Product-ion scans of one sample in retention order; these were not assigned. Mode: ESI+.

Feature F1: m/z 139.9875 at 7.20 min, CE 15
strong (>30%): 105.424 112.351 115.053 126.045 128.195 129.367

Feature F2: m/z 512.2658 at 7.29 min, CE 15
strong (>30%): 337.234
medium (5-30%): 338.237
weak (<5%): 379.247

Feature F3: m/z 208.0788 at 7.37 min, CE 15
strong (>30%): 178.030 192.044 193.055 208.077
medium (5-30%): 104.051 115.055 119.084 142.983 149.878 156.093 165.091 166.027 189.194 192.050

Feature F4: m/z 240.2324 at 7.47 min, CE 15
strong (>30%): 122.020 162.105 191.832 235.013 240.229
medium (5-30%): 106.083 116.065 122.098 149.071 149.975 167.017 175.916 197.108 212.998

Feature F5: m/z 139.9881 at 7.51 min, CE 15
strong (>30%): 115.050

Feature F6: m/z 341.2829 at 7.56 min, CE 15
strong (>30%): 105.070 116.063 142.077 147.117 150.133 151.114 160.121 165.032 168.892 214.170 241.139 250.029 262.068 279.954

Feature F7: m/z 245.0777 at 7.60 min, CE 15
strong (>30%): 116.030 143.926 147.187 156.079 157.143 158.073 169.200 183.116 184.147 189.101 198.233 200.873 202.155 229.270

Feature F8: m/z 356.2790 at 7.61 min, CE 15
strong (>30%): 135.119 147.119 149.089 166.868 181.067 199.009 204.795 206.848 228.970 257.085 261.076 301.772 343.904 356.279

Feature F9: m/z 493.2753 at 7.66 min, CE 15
strong (>30%): 493.275
medium (5-30%): 170.056 185.921 227.982 251.161 298.315 304.992 313.368 345.674 348.033 391.167 475.266 476.268 491.358

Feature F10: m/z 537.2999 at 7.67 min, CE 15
strong (>30%): 361.231 537.299
medium (5-30%): 160.830 297.024 316.039 394.917 431.240 461.288 479.294 480.307 480.923 519.295 520.292 521.309

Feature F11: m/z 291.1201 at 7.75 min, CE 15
strong (>30%): 116.984 139.998 146.058 152.065 188.116 289.138
medium (5-30%): 167.993 171.080 173.098 202.081 236.155 247.199 286.795

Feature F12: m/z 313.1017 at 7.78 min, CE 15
strong (>30%): 102.931 117.071 123.119 125.070 128.947 158.090 172.111 176.113 185.008 199.114 215.178 256.082 276.136 285.106

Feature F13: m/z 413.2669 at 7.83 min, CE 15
strong (>30%): 119.087 130.078 137.057 137.862 139.932 171.044 191.068 200.071 297.237 301.100 334.198 371.216 374.251 413.264

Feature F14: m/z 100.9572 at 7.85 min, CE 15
strong (>30%): 101.403

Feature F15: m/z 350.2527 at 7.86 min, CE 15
strong (>30%): 115.095 121.065 143.093 145.085 157.103 164.014 184.892 253.073 262.754 264.293 279.699 322.887 334.184
medium (5-30%): 340.145

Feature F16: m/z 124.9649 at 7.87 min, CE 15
strong (>30%): 110.061 113.734

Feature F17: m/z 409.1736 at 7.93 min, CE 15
strong (>30%): 331.150 409.172
medium (5-30%): 159.101 260.864 270.773 271.093 275.222 282.068 293.256 324.658 325.107 354.014 393.829 399.872

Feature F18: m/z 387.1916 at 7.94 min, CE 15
strong (>30%): 303.119 331.131
medium (5-30%): 107.088 140.984 175.018 189.052 218.910 242.123 267.233 275.070 318.747 332.131 353.252 367.138

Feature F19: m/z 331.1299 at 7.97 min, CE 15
strong (>30%): 128.954 133.168 208.884 213.015 213.145 232.835 234.870 235.850
medium (5-30%): 125.060 136.074 146.989 158.822 159.116 250.831

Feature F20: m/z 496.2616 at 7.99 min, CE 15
strong (>30%): 324.954 341.104 394.045 441.889 496.266
medium (5-30%): 129.158 171.200 233.950 252.958 321.786 373.106 386.929 457.111 473.567

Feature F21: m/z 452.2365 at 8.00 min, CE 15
strong (>30%): 318.120 452.233
medium (5-30%): 103.949 140.069 244.926 289.123 311.885 313.034 325.269 325.277 414.273 427.155 432.415 440.395

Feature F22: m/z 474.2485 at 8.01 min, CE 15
strong (>30%): 156.080 230.225 250.811 275.838 430.406
medium (5-30%): 156.043 176.999 185.063 195.930 206.012 229.119 333.811 413.266 465.283

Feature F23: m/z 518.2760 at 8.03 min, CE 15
strong (>30%): 162.994 185.892 210.929 217.863 271.158 304.111 337.242 347.654 352.820 353.176 377.046 380.720 387.437 388.814

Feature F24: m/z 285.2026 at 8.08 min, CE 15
strong (>30%): 109.875 133.105 135.065 168.065 204.854 241.158 285.204
medium (5-30%): 142.015 160.077 165.070 213.097 217.960 219.047 285.199

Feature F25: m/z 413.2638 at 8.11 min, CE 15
strong (>30%): 113.063 137.021 165.130 274.159 320.255 332.036 339.983 367.356 377.784
medium (5-30%): 109.098 119.086 218.119 276.849 299.150

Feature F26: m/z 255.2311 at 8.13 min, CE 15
strong (>30%): 109.102 119.087 128.065 132.085 147.119 159.119 172.920 184.091 186.136 218.115 235.058 237.229 239.117 255.233

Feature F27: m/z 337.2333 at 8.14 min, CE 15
strong (>30%): 282.252
medium (5-30%): 113.101 117.011 155.143 174.073 209.135 222.102 226.996 266.129 322.190 330.393
weak (<5%): 120.902 211.922 247.773

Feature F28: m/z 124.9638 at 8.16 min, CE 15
strong (>30%): 101.241

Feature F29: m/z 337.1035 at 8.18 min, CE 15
strong (>30%): 219.759
medium (5-30%): 103.862 144.845 182.024 200.930 204.816 227.883 228.087 242.229 246.080 247.186 267.217 309.114 337.107

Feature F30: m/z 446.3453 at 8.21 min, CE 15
strong (>30%): 129.067 139.109 184.897 199.138 201.090 205.007 213.150 214.144 229.146 259.104 264.155 312.866 318.977 382.249

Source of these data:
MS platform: Waters SYNAPT G2-S
